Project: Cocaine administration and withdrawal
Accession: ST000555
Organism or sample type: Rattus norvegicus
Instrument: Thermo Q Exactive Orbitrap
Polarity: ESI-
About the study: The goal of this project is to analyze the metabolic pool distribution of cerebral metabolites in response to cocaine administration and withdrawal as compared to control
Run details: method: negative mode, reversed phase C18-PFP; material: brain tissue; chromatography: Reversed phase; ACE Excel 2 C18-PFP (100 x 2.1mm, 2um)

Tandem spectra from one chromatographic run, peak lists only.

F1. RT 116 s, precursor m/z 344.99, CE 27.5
171.18: 0.172
172.03: 1.000
300.21: 0.020

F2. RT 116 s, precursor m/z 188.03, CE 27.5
73.91: 0.040
99.89: 0.086
115.97: 0.259
125.99: 0.049
142.94: 0.144
144.03: 1.000
170.09: 0.055
188.11: 0.096

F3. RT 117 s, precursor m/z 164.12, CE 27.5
72.00: 0.023
146.98: 1.000
163.98: 0.508

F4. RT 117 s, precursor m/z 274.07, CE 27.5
191.96: 0.099
194.03: 1.000
195.13: 0.076

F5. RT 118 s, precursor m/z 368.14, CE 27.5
147.02: 0.086
164.04: 1.000
165.06: 0.070
201.93: 0.025
205.95: 0.041
208.19: 0.023
238.15: 0.023
257.00: 0.022
259.10: 0.055
287.15: 0.083
288.27: 0.025
323.02: 0.053
324.18: 0.024
325.04: 0.026
350.25: 0.022
351.17: 0.063
353.48: 0.048

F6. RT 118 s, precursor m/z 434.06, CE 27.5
192.03: 0.294
193.08: 0.032
241.01: 1.000
241.94: 0.064
354.12: 0.676
355.22: 0.097

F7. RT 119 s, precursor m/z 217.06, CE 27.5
79.96: 0.060
80.88: 0.141
96.93: 0.039
137.01: 1.000
137.96: 0.068
216.88: 0.105

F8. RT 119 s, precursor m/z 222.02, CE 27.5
178.06: 1.000

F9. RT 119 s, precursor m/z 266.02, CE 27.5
133.89: 1.000
222.13: 0.024

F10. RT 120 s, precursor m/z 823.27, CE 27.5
555.00: 0.042
646.97: 0.022
703.57: 0.025
750.16: 0.022
783.16: 0.080
783.94: 0.071
792.20: 0.448
793.02: 0.088
795.92: 0.050
796.68: 0.045
799.63: 0.023
801.04: 0.072
805.17: 1.000
806.13: 0.191
814.07: 0.295

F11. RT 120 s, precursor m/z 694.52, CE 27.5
426.22: 0.027
561.05: 0.142
573.93: 0.067
583.09: 0.991
583.98: 0.149
591.64: 0.020
654.28: 0.021
654.93: 0.026
663.57: 0.454
664.42: 0.095
670.53: 0.230
671.32: 0.041
676.60: 0.465
677.43: 0.084
685.36: 1.000
686.02: 0.266

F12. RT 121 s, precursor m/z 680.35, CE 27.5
194.02: 0.171
221.03: 0.245
245.19: 0.039
304.94: 0.070
341.00: 0.091
383.09: 0.237
407.08: 0.165
408.12: 0.033
425.13: 0.058
485.07: 1.000
486.17: 0.115
500.24: 0.061
586.19: 0.056
635.24: 0.055
636.18: 0.038
662.33: 0.118
663.27: 0.064
672.03: 0.122

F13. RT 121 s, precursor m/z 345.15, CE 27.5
263.13: 0.184
265.06: 1.000
266.14: 0.140

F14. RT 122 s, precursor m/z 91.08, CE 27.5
58.93: 0.076
71.01: 0.084
88.96: 0.045
90.96: 1.000

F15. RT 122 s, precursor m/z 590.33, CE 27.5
258.04: 0.021
331.06: 0.047
572.22: 1.000

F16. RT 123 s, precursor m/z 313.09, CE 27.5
231.07: 0.023
232.98: 1.000
234.08: 0.126
267.96: 0.042

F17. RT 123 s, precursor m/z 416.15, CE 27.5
179.08: 0.021
205.03: 0.020
206.09: 0.083
222.97: 0.228
235.18: 0.025
292.13: 1.000
336.04: 0.524
354.15: 0.094
355.12: 0.052
372.13: 0.167
381.17: 0.059
398.06: 0.213
399.03: 0.539

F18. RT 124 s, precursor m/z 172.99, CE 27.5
79.87: 0.073
92.90: 0.223
94.01: 0.011
108.99: 0.029
129.01: 0.009
131.00: 0.006
145.98: 0.111
147.03: 0.007
154.11: 0.032
155.06: 0.010
172.94: 1.000

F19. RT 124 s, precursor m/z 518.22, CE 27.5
194.04: 1.000
194.98: 0.026

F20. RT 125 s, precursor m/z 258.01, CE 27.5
81.04: 0.086
178.04: 1.000
179.14: 0.107

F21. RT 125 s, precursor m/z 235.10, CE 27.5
73.96: 0.098
160.01: 1.000
161.01: 0.087
191.07: 0.539
192.06: 0.051
220.16: 0.026

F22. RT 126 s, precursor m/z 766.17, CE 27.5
726.21: 0.079
734.93: 0.230
735.62: 0.202
742.33: 0.030
744.12: 0.074
748.09: 1.000
748.99: 0.098
756.98: 0.315

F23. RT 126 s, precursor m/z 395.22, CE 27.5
233.08: 1.000

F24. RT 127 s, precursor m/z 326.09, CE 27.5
161.01: 0.027
164.09: 0.166
206.16: 0.024
235.94: 1.000
248.18: 0.021
266.04: 0.059
278.04: 0.465
307.98: 0.043

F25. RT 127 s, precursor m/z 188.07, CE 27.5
144.12: 1.000

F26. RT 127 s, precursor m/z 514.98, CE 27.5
164.11: 0.055
188.01: 1.000
236.05: 0.133
278.05: 0.043
326.00: 0.757

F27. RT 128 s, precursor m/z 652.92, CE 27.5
236.00: 0.178
278.12: 0.098
326.10: 1.000

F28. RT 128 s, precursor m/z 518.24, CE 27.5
194.04: 1.000
323.05: 0.214

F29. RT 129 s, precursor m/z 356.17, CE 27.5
194.10: 1.000

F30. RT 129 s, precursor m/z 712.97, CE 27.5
356.10: 1.000

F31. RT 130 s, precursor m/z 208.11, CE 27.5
119.00: 0.040
120.03: 0.192
121.09: 0.081
145.02: 0.037
146.05: 0.071
163.99: 1.000
188.98: 0.027
190.04: 0.067

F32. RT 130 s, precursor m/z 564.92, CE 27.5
194.09: 0.056
356.10: 1.000

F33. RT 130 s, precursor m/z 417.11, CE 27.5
207.27: 0.069
208.15: 1.000

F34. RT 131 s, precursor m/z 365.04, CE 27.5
203.14: 0.199
245.05: 0.026
275.01: 1.000
287.11: 0.028
305.03: 0.080
317.10: 0.298
347.11: 0.042

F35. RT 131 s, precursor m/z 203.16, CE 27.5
116.05: 0.264
142.08: 0.102
158.99: 1.000
160.05: 0.044
172.99: 0.027
186.03: 0.133

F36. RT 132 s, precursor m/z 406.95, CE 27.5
203.15: 1.000

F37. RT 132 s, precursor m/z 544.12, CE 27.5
203.08: 1.000

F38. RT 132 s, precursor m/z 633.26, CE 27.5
429.22: 1.000
430.17: 0.308

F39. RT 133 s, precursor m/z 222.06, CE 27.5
178.03: 1.000

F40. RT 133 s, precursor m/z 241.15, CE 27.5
130.13: 0.023
197.07: 1.000
198.21: 0.108

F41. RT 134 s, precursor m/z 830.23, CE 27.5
333.23: 0.025
554.34: 0.037
790.27: 0.165
798.93: 0.313
799.65: 0.340
803.15: 0.042
806.22: 0.050
808.07: 0.060
808.91: 0.023
811.84: 0.840
812.54: 1.000
820.93: 0.226
821.55: 0.058

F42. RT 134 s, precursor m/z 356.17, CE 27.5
194.02: 1.000

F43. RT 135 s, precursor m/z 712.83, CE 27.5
354.02: 0.076
356.04: 1.000
550.30: 0.082
551.23: 0.021
592.41: 0.065
593.28: 0.031
622.27: 0.032
629.98: 0.049
662.77: 0.059

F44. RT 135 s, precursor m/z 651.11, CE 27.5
293.08: 0.041
426.34: 0.020
568.02: 0.088
581.30: 0.048
590.07: 0.371
590.90: 0.067
620.06: 0.238
620.89: 0.045
632.83: 0.144
633.60: 0.165
641.96: 1.000
642.98: 0.048

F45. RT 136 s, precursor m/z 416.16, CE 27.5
206.01: 0.023
223.05: 0.055
372.22: 0.081
373.24: 0.195
397.02: 0.029
398.07: 0.176
399.06: 1.000
400.17: 0.076

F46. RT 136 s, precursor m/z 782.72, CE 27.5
691.48: 0.088
692.51: 0.415
693.37: 0.048
701.61: 0.424
702.38: 0.083
704.67: 0.201
706.51: 0.045
713.53: 1.000
714.46: 0.059
722.09: 0.073
722.74: 0.589
728.57: 0.209
729.55: 0.059
737.41: 0.121
738.09: 0.064
751.40: 0.063
764.52: 0.107
765.39: 0.048

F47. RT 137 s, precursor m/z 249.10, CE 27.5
73.97: 0.025
112.96: 0.044
130.92: 1.000
173.97: 0.082
205.20: 0.033

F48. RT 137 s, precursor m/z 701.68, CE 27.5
568.11: 0.109
581.06: 0.046
589.88: 0.394
590.63: 0.366
661.56: 0.025
670.62: 0.305
671.50: 0.061
677.63: 0.132
678.49: 0.026
679.62: 0.031
683.57: 0.314
684.43: 0.029
692.52: 1.000
693.53: 0.021

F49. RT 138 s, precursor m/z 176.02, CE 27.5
148.05: 0.050
176.01: 1.000

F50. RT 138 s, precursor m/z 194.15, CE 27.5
122.95: 1.000
124.07: 0.050
135.01: 0.197
194.04: 0.871

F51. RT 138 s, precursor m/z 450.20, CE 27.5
244.18: 0.021
288.13: 0.156
316.27: 0.037
328.26: 0.021
330.16: 0.054
360.25: 1.000
361.31: 0.144
372.11: 0.025
390.15: 0.134
391.16: 0.022
414.21: 0.038
432.16: 0.126
433.26: 0.024

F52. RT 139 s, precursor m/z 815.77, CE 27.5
426.23: 0.051
446.25: 0.056
544.34: 0.029
685.85: 0.032
762.69: 0.027
766.75: 0.021
775.66: 0.151
776.65: 0.027
784.72: 1.000
785.49: 0.220
788.70: 0.135
791.75: 0.051
793.34: 0.179
794.08: 0.150
797.69: 0.996
798.58: 0.175
806.52: 0.607

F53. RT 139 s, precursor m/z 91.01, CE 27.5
58.95: 0.051
71.01: 0.096
89.01: 0.035
90.92: 1.000

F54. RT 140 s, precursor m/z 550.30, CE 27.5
233.04: 0.029
259.15: 0.059
316.16: 0.222
334.25: 0.088
364.11: 0.059
365.13: 0.028
385.17: 0.039
445.16: 0.159
446.34: 0.037
463.35: 0.045
475.34: 0.122
476.26: 0.042
502.34: 0.048
505.16: 0.037
520.30: 1.000
521.24: 0.267
532.21: 0.596
533.22: 0.171

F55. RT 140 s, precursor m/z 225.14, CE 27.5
81.01: 0.138
82.94: 1.000
84.11: 0.046
125.01: 0.080
143.07: 0.300
181.00: 0.046
191.94: 0.048
205.34: 0.028
207.16: 0.517
208.12: 0.032

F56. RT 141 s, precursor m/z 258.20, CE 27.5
74.06: 0.043
126.07: 0.021
145.09: 0.021
170.04: 0.050
177.91: 0.039
199.05: 1.000
200.08: 0.034
212.34: 0.021
240.09: 0.192

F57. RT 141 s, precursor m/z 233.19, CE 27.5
161.93: 1.000
162.98: 0.097
204.05: 0.021
216.16: 0.041

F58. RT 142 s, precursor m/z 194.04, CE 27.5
121.72: 0.042
122.90: 1.000
123.96: 0.057
135.02: 0.185
150.91: 0.022
152.15: 0.026
193.94: 0.543

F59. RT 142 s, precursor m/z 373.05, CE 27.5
148.98: 1.000
205.98: 0.036
222.98: 0.606
285.15: 0.042
311.24: 0.047
328.11: 0.046
329.09: 0.040
354.33: 0.062
355.13: 0.197
356.11: 0.261

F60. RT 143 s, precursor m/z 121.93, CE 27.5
77.87: 0.111
121.91: 1.000

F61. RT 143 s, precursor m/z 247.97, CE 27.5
133.92: 0.280
203.90: 1.000

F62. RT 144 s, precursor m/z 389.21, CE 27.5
215.14: 0.033
233.14: 0.223
234.26: 0.030
245.19: 0.054
248.11: 0.040
259.16: 0.026
263.08: 0.273
264.14: 0.066
265.17: 0.083
277.12: 0.192
289.17: 0.100
307.14: 0.820
308.23: 0.189
309.07: 1.000
310.09: 0.175
345.04: 0.038
371.08: 0.033
374.21: 0.039

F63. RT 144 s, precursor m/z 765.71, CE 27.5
614.23: 0.030
632.23: 0.108
632.93: 0.032
645.12: 0.075
646.04: 0.058
654.05: 1.000
654.98: 0.118
719.81: 0.036
725.64: 0.061
734.44: 0.330
735.05: 0.207
741.41: 0.077
742.20: 0.081
743.47: 0.034
747.59: 0.827
748.43: 0.158
756.35: 0.500
757.00: 0.197

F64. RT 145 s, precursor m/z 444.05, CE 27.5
189.95: 0.049
192.06: 0.217
207.00: 0.110
283.11: 0.054
382.63: 0.027
383.26: 0.215
400.22: 1.000
425.34: 0.024
427.04: 0.604

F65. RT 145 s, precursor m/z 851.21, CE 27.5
272.11: 0.037
426.33: 0.040
499.08: 0.118
517.37: 0.047
719.09: 0.067
741.21: 0.286
741.96: 0.033
750.10: 0.103
801.63: 0.054
811.21: 0.089
820.23: 1.000
821.09: 0.199
827.29: 0.055
829.25: 0.284
830.00: 0.049
833.14: 0.722
833.97: 0.202
842.08: 0.322

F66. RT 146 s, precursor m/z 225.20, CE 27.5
80.85: 0.157
82.98: 1.000
83.98: 0.038
124.95: 0.098
125.89: 0.034
143.07: 0.198
144.11: 0.022
181.11: 0.101
192.10: 0.139
193.15: 0.021
206.49: 0.023
207.12: 0.478
208.12: 0.069
208.95: 0.052

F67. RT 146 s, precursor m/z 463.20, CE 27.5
202.11: 0.046
203.09: 0.078
219.99: 0.066
221.09: 0.054
259.06: 0.320
260.13: 0.101
277.14: 1.000
278.15: 0.199
316.17: 0.084
317.31: 0.042
334.25: 0.057
335.16: 0.067
349.27: 0.043
388.14: 0.174
406.20: 0.071
419.17: 0.062
445.26: 0.103
446.21: 0.054

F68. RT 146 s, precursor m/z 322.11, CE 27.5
160.01: 1.000
161.08: 0.087

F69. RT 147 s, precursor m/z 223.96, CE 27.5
192.12: 1.000

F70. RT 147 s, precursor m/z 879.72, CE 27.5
446.35: 0.051
544.08: 0.023
554.35: 0.054
826.72: 0.034
830.36: 0.027
839.79: 0.156
840.55: 0.023
848.72: 1.000
849.56: 0.162
852.53: 0.066
853.17: 0.082
855.70: 0.066
857.69: 0.187
858.55: 0.057
861.68: 0.976
862.63: 0.163
870.55: 0.159
871.23: 0.055

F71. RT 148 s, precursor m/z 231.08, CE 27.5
74.00: 0.768
155.99: 1.000
157.09: 0.067
187.05: 0.065
188.17: 0.092
213.09: 0.027
214.06: 0.029

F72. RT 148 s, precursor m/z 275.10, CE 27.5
108.94: 0.069
126.91: 1.000
128.08: 0.040
147.04: 0.107
164.17: 0.020
230.28: 0.028
231.09: 0.125
232.16: 0.025

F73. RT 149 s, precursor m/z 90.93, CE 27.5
59.02: 0.063
70.99: 0.076
88.91: 0.031
90.97: 1.000

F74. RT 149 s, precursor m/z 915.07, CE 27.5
761.05: 0.026
773.10: 0.050
781.20: 0.033
782.01: 0.049
782.89: 0.052
786.35: 0.025
795.02: 0.251
795.86: 0.120
802.68: 0.034
804.03: 1.000
804.85: 0.328
856.09: 0.040
864.49: 0.071
865.41: 0.042
871.66: 0.026
882.72: 0.030
896.67: 0.093
898.24: 0.024
